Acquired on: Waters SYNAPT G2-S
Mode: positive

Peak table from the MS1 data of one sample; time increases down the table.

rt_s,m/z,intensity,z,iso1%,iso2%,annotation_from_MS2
245,227.059,9.6e3,-,-,-,
245,306.137,9.5e3,-,-,-,
245,211.094,6.2e3,-,-,-,
245,409.147,4.3e3,1,20,-,
245,139.007,3.3e3,-,-,-,
245,431.132,3.0e3,-,-,-,
250,369.151,1.9e5,1,14,-,
250,519.218,1.2e4,-,-,-,
250,311.148,9.6e3,-,-,-,
250,391.133,8.5e3,-,-,-,
250,385.119,6.8e3,-,-,-,
250,285.184,3.8e3,-,-,-,
250,193.121,3.8e3,-,-,-,
250,135.117,3.8e3,-,-,-,
250,107.086,2.9e3,-,-,-,
254,293.147,5.4e5,1,12,1,
254,271.165,1.8e5,-,-,-,
254,429.172,8.7e4,-,-,-,
254,130.065,6.5e4,-,-,-,
254,130.050,3.2e4,-,-,-,
254,147.077,1.9e4,-,-,-,
254,315.129,1.9e4,-,-,-,
254,129.066,1.7e4,-,-,-,
254,125.096,1.7e4,-,-,-,
254,185.023,7.7e3,-,-,-,
254,253.155,6.1e3,-,-,-,
254,253.142,4.8e3,-,-,-,
254,280.086,4.2e3,-,-,-,
254,354.227,4.1e3,-,-,-,
254,449.141,2.6e3,-,-,-,
254,221.078,2.5e3,-,-,-,
254,118.065,2.2e3,-,-,-,
254,283.095,2.2e3,-,-,-,
258,286.201,5.0e3,-,-,-,
262,533.234,1.4e4,-,-,-,
262,519.255,9.4e3,-,-,-,
262,328.212,7.5e3,-,-,-,
262,223.073,6.9e3,2,21,-,
262,271.205,3.4e3,-,-,-,
262,140.068,2.2e3,-,-,-,
274,330.227,1.5e5,-,-,-,
274,285.185,3.2e4,-,-,-,
274,303.195,4.7e3,-,-,-,
274,293.136,2.2e3,-,-,-,
282,385.146,4.4e3,1,18,-,
282,413.140,4.0e3,-,-,-,
282,268.910,4.0e3,-,-,-,
287,137.988,3.7e3,-,-,-,
287,537.229,3.6e3,-,-,-,
287,195.912,3.3e3,-,-,-,
287,165.091,2.4e3,-,-,-,
290,286.201,1.7e6,1,14,-,
290,308.183,7.3e3,-,-,-,
290,249.110,6.3e3,-,-,-,
290,125.096,2.3e3,-,-,-,
293,267.120,3.2e4,-,-,-,
293,533.234,1.0e4,-,-,-,
293,271.205,4.5e3,-,-,-,
293,151.075,4.5e3,-,-,-,
293,289.102,2.4e3,-,-,-,
293,209.116,2.3e3,-,-,-,
298,330.227,9.1e4,-,-,-,
298,297.166,2.3e3,-,-,-,
306,497.140,8.2e3,-,-,-,
310,463.156,1.3e5,1,20,-,
310,151.076,2.7e4,-,-,-,
310,479.122,1.8e4,-,-,-,
310,240.065,1.6e4,-,-,-,
310,247.132,8.1e3,-,-,-,
310,485.138,5.7e3,-,-,-,
310,190.933,4.4e3,-,-,-,
310,113.964,3.5e3,-,-,-,
310,233.079,2.2e3,-,-,-,
315,223.095,2.2e3,-,-,-,
318,170.060,1.8e4,-,-,-,
318,245.080,5.0e3,-,-,-,
321,286.201,3.0e4,1,18,-,
326,371.167,5.8e3,-,-,-,
330,328.212,9.5e3,-,-,-,
334,130.050,4.3e3,-,-,-,
338,125.096,3.5e3,-,-,-,
343,298.201,3.1e3,-,-,-,
346,341.120,1.9e4,1,17,-,
346,199.021,6.4e3,-,-,-,
346,207.101,3.0e3,-,-,-,
350,519.219,3.3e5,-,-,-,
350,330.227,1.1e5,-,-,-,
350,565.260,5.2e4,-,-,-,
350,285.185,4.8e4,-,-,-,
350,288.217,3.6e4,-,-,-,
350,239.179,2.2e4,-,-,-,
350,469.203,1.3e4,-,-,-,
350,374.253,7.4e3,-,-,-,
350,271.206,4.9e3,-,-,-,
350,159.117,4.7e3,-,-,-,
350,358.258,4.2e3,-,-,-,
350,356.242,4.0e3,-,-,-,
350,467.187,3.9e3,-,-,-,
350,128.062,3.6e3,-,-,-,
350,117.070,3.3e3,-,-,-,
350,143.086,3.1e3,-,-,-,
350,141.070,2.9e3,-,-,-,
350,229.142,2.5e3,-,-,-,
350,157.101,2.4e3,-,-,-,
350,183.117,2.3e3,-,-,-,
354,527.187,7.5e4,1,26,-,
354,477.172,4.6e4,-,-,-,
354,463.156,2.5e4,1,22,-,
354,165.091,1.4e4,-,-,-,
354,151.076,7.8e3,-,-,-,
354,305.098,4.2e3,-,-,-,
354,247.132,4.0e3,-,-,-,
354,245.118,2.6e3,-,-,-,
354,180.102,2.6e3,-,-,-,
358,308.185,2.1e4,-,-,-,
358,286.201,7.6e3,-,-,-,
358,324.180,6.3e3,-,-,-,
358,201.164,3.5e3,-,-,-,
358,385.146,3.4e3,-,-,-,
363,229.086,3.1e4,-,-,-,
363,273.109,2.1e4,1,17,-,
363,431.187,1.7e4,-,-,-,
363,455.188,1.3e4,-,-,-,
363,131.086,5.9e3,-,-,-,
363,471.218,2.5e3,-,-,-,
363,501.228,2.4e3,-,-,-,
363,105.070,2.4e3,-,-,-,
363,247.094,2.2e3,-,-,-,
366,565.259,1.3e5,1,26,-,
366,331.226,5.0e4,-,-,-,C21H31O3+
366,464.190,2.4e4,-,-,-,
366,301.219,2.0e4,-,-,-,
366,313.216,1.6e4,1,26,-,
366,291.117,1.5e4,-,-,-,
366,507.256,1.1e4,1,29,-,
366,349.236,1.0e4,-,-,-,
366,533.234,9.8e3,1,34,-,
366,525.268,8.2e3,-,-,-,
366,489.247,7.6e3,-,-,-,
366,587.241,5.3e3,-,-,-,
366,435.162,4.8e3,-,-,-,
366,263.126,3.8e3,-,-,-,
366,219.138,2.7e3,-,-,-,
366,283.205,2.5e3,-,-,-,
366,429.172,2.4e3,-,-,-,
371,457.203,5.5e4,-,-,-,
371,535.247,9.4e3,1,24,11,
371,409.145,7.4e3,-,-,-,
371,301.140,5.4e3,-,-,-,
371,223.169,4.9e3,-,-,-,
371,255.210,4.2e3,-,-,-,
371,479.180,2.8e3,-,-,-,
371,205.158,2.8e3,-,-,-,
371,273.221,2.2e3,-,-,-,
375,310.201,3.3e6,1,17,-,
375,251.127,6.7e4,1,14,-,
375,563.244,5.3e4,1,30,-,C27H40NaO11+
375,347.221,2.0e4,1,34,-,
375,332.183,2.0e4,1,16,-,
375,121.101,1.5e4,-,-,-,
375,329.210,1.4e4,-,-,-,
375,477.171,1.3e4,-,-,-,
375,149.096,1.1e4,-,-,-,
375,411.161,1.0e4,1,25,-,
375,490.262,9.9e3,1,29,-,
375,358.258,7.8e3,-,-,-,
375,333.241,5.7e3,-,-,-,
375,167.106,4.7e3,-,-,-,
375,290.108,4.6e3,-,-,-,
375,299.200,3.4e3,-,-,-,
375,235.131,3.3e3,-,-,-,
375,454.180,3.0e3,-,-,-,
375,585.225,2.9e3,-,-,-,
375,217.032,2.8e3,-,-,-,
375,297.166,2.7e3,-,-,-,
375,145.101,2.6e3,-,-,-,
375,261.147,2.4e3,-,-,-,
375,165.070,2.4e3,-,-,-,
375,317.210,2.4e3,-,-,-,
378,300.216,1.2e5,-,-,-,
378,505.238,4.1e4,1,28,-,
378,271.205,2.8e4,-,-,-,
378,253.195,2.1e4,-,-,-,
378,237.110,1.4e4,-,-,-,
378,535.249,9.6e3,1,24,11,
378,354.227,7.9e3,-,-,-,
378,289.217,5.8e3,-,-,-,
378,151.112,5.3e3,-,-,-,
378,398.252,4.9e3,-,-,-,
378,133.101,4.7e3,-,-,-,
378,288.159,4.6e3,-,-,-,
378,233.117,4.6e3,-,-,-,
378,275.125,2.9e3,-,-,-,
378,171.117,2.4e3,-,-,-,
383,336.216,1.6e5,-,-,-,
383,267.122,1.6e4,-,-,-,
383,204.086,1.3e4,-,-,-,
383,201.055,7.3e3,-,-,-,
383,476.190,5.5e3,-,-,-,
383,439.156,4.1e3,-,-,-,
387,356.242,1.6e5,-,-,-,
387,287.200,5.7e4,-,-,-,
387,503.223,4.4e4,-,-,-,
387,185.096,4.0e4,-,-,-,
387,389.121,3.4e4,1,21,-,
387,549.265,3.2e4,1,24,-,
387,413.177,1.8e4,1,21,-,
387,400.268,1.2e4,-,-,-,
387,265.141,9.2e3,-,-,-,
387,269.189,4.9e3,-,-,-,
387,319.153,3.5e3,-,-,-,
387,353.156,3.4e3,-,-,-,
387,435.197,3.3e3,-,-,-,
387,481.202,3.1e3,-,-,-,
387,237.146,2.8e3,-,-,-,
387,231.101,2.8e3,-,-,-,
387,153.069,2.6e3,-,-,-,
387,152.062,2.4e3,-,-,-,
387,349.198,2.3e3,-,-,-,
392,529.260,1.3e4,-,-,-,
392,253.143,9.5e3,-,-,-,
392,465.246,8.6e3,-,-,-,
392,439.192,7.8e3,1,23,-,
392,275.162,5.2e3,-,-,-,
392,199.021,4.5e3,-,-,-,
392,453.207,4.3e3,-,-,-,
392,531.219,3.8e3,-,-,-,
392,137.060,2.6e3,-,-,-,
395,451.192,2.4e4,-,-,-,
395,344.242,1.1e4,-,-,-,
395,367.135,1.0e4,-,-,-,
395,360.273,8.9e3,-,-,-,
395,191.106,3.6e3,-,-,-,
395,163.075,3.4e3,-,-,-,
395,279.157,3.2e3,-,-,-,
395,483.218,3.2e3,-,-,-,
400,314.232,5.0e5,1,16,-,
400,255.159,1.9e4,-,-,-,
400,295.151,1.6e4,-,-,-,
400,459.219,1.5e4,-,-,-,
400,204.087,1.3e4,-,-,-,
400,138.055,9.6e3,-,-,-,
400,277.141,8.6e3,-,-,-,
400,317.136,6.4e3,-,-,-,
400,259.133,3.5e3,-,-,-,
400,437.213,3.1e3,-,-,-,
400,151.075,3.0e3,-,-,-,
400,635.338,2.7e3,-,-,-,
400,153.127,2.5e3,-,-,-,
404,355.263,5.4e5,1,22,-,
404,373.273,1.1e5,-,-,-,
404,358.258,1.1e5,-,-,-,
404,337.252,2.9e4,-,-,-,
404,213.164,5.6e3,-,-,-,
404,241.195,4.8e3,-,-,-,
404,217.159,4.2e3,-,-,-,
404,247.169,3.3e3,-,-,-,
404,245.153,3.0e3,-,-,-,
404,235.169,2.9e3,-,-,-,
404,147.117,2.6e3,-,-,-,
404,261.185,2.6e3,-,-,-,
404,321.168,2.6e3,-,-,-,
404,465.211,2.4e3,-,-,-,
404,193.122,2.4e3,-,-,-,
404,443.188,2.4e3,-,-,-,
404,173.133,2.4e3,-,-,-,
404,199.148,2.3e3,-,-,-,
407,519.218,3.0e4,-,-,-,
407,219.174,2.4e4,-,-,-,
407,391.135,1.3e4,-,-,-,
407,412.284,1.2e4,-,-,-,
407,165.091,1.0e4,-,-,-,
407,319.190,8.1e3,-,-,-,
407,301.180,4.7e3,-,-,-,
407,382.258,4.1e3,-,-,-,
407,487.230,4.0e3,-,-,-,
407,589.296,3.3e3,1,44,-,
407,353.193,2.7e3,-,-,-,
412,535.286,3.8e4,-,-,-,
412,441.209,9.0e3,-,-,-,
412,430.295,7.5e3,-,-,-,
412,283.242,4.5e3,-,-,-,
412,488.297,4.4e3,-,-,-,
412,432.310,2.6e3,-,-,-,
416,415.193,1.4e5,-,-,-,
416,328.248,5.1e4,1,18,-,
416,369.151,2.9e4,-,-,-,
416,261.110,1.5e4,-,-,-,
416,317.251,1.2e4,-,-,-,
416,239.162,1.1e4,-,-,-,
416,533.234,8.7e3,-,-,-,
416,340.248,8.3e3,-,-,-,
416,251.127,6.7e3,-,-,-,
416,437.176,6.7e3,-,-,-,
416,485.234,4.1e3,-,-,-,
416,172.976,3.3e3,-,-,-,
416,232.997,3.2e3,-,-,-,
416,303.195,2.8e3,-,-,-,
421,255.211,3.2e4,-,-,-,
421,489.245,2.4e4,-,-,-,
421,414.299,1.1e4,1,32,-,
421,273.222,1.0e4,-,-,-,
421,393.151,9.4e3,-,-,-,
421,413.177,7.7e3,-,-,-,
421,449.177,6.7e3,-,-,-,
421,251.164,3.4e3,-,-,-,
421,163.148,2.5e3,-,-,-,
424,384.273,5.7e3,-,-,-,
424,325.163,3.3e3,-,-,-,
429,342.264,2.0e4,1,29,-,
432,339.178,4.2e3,-,-,-,
432,337.252,2.8e3,-,-,-,
432,250.178,2.3e3,-,-,-,
432,493.274,2.3e3,-,-,-,
436,591.311,6.5e3,-,-,-,
436,357.278,5.4e3,1,34,-,
436,513.264,4.2e3,-,-,-,
436,383.168,2.4e3,-,-,-,
441,240.232,3.4e4,-,-,-,
441,368.279,1.5e4,-,-,-,
441,373.273,5.7e3,-,-,-,
441,214.253,4.7e3,-,-,-,
441,271.187,2.7e3,-,-,-,
444,288.290,3.0e4,-,-,-,
449,416.315,8.9e3,-,-,-,C26H42NO3+
449,231.138,5.6e3,-,-,-,
449,268.264,5.5e3,-,-,-,
449,139.988,2.6e3,-,-,-,
449,301.133,2.4e3,-,-,-,
457,350.254,3.8e3,1,19,10,
460,242.284,8.3e3,-,-,-,
464,316.321,2.2e4,-,-,-,
469,258.279,3.0e3,-,-,-,
472,268.264,8.2e3,-,-,-,
480,337.104,5.6e4,-,-,-,
485,307.188,5.8e3,1,18,-,
488,359.240,1.2e4,1,20,4,
488,332.331,6.8e3,-,-,-,
488,320.256,5.3e3,-,-,-,
492,241.177,5.8e3,-,-,-,
505,289.154,2.0e4,-,-,-,
505,235.169,4.9e3,-,-,-,
513,365.135,9.9e4,1,19,-,
517,335.219,4.6e3,-,-,-,
517,269.208,3.8e3,-,-,-,
520,335.125,1.6e5,-,-,-,
520,351.099,2.1e4,-,-,-,
520,610.354,8.6e3,-,-,-,
520,579.352,6.9e3,-,-,-,
520,551.320,5.5e3,-,-,-,
525,301.141,7.7e4,-,-,-,
525,683.404,1.6e4,-,-,-,
525,706.421,6.3e3,-,-,-,
525,522.303,5.5e3,-,-,-,
525,681.429,4.2e3,-,-,-,
525,279.192,3.4e3,1,19,-,
525,149.023,2.2e3,-,-,-,
528,617.367,1.4e4,-,-,-,
528,639.378,9.8e3,-,-,-,
528,573.341,7.3e3,-,-,-,
528,661.392,6.0e3,-,-,-,
533,485.289,1.3e4,-,-,-,
537,639.406,3.7e3,-,-,-,
541,331.224,2.2e4,-,-,-,
541,313.213,1.1e4,-,-,-,
541,551.353,7.1e3,-,-,-,
541,595.380,4.2e3,-,-,-,
548,309.203,5.2e3,1,24,-,
557,297.240,2.6e4,1,15,-,
557,341.266,1.7e4,1,18,-,
557,473.343,1.5e4,-,-,-,
557,385.292,1.3e4,-,-,-,
557,517.370,6.1e3,-,-,-,
565,170.097,6.0e3,-,-,-,
570,311.256,6.0e4,1,17,-,
570,355.282,1.7e4,1,20,-,
570,184.889,3.1e3,-,-,-,
573,337.235,3.0e4,-,-,-,
573,215.125,3.5e3,-,-,-,
573,273.167,2.4e3,-,-,-,
573,362.926,2.4e3,-,-,-,
577,399.307,2.8e3,-,-,-,
585,325.271,1.5e4,1,17,-,
585,369.298,3.6e3,1,38,-,
593,173.078,1.1e4,-,-,-,
593,413.323,7.8e3,-,-,-,
593,457.349,7.0e3,-,-,-,
593,226.951,4.9e3,-,-,-,
601,301.211,8.7e3,-,-,-,
601,550.626,2.9e3,1,52,-,
601,437.185,2.3e3,-,-,-,
637,393.297,3.0e4,-,-,-,
637,413.265,1.3e4,1,26,-,
645,311.126,2.6e3,-,-,-,
653,338.341,2.4e3,-,-,-,
664,441.296,5.6e3,1,29,-,
687,217.105,6.0e3,-,-,-,
712,357.147,2.9e3,1,22,-,
736,610.182,5.6e3,-,-,-,
736,611.183,3.6e3,-,-,-,
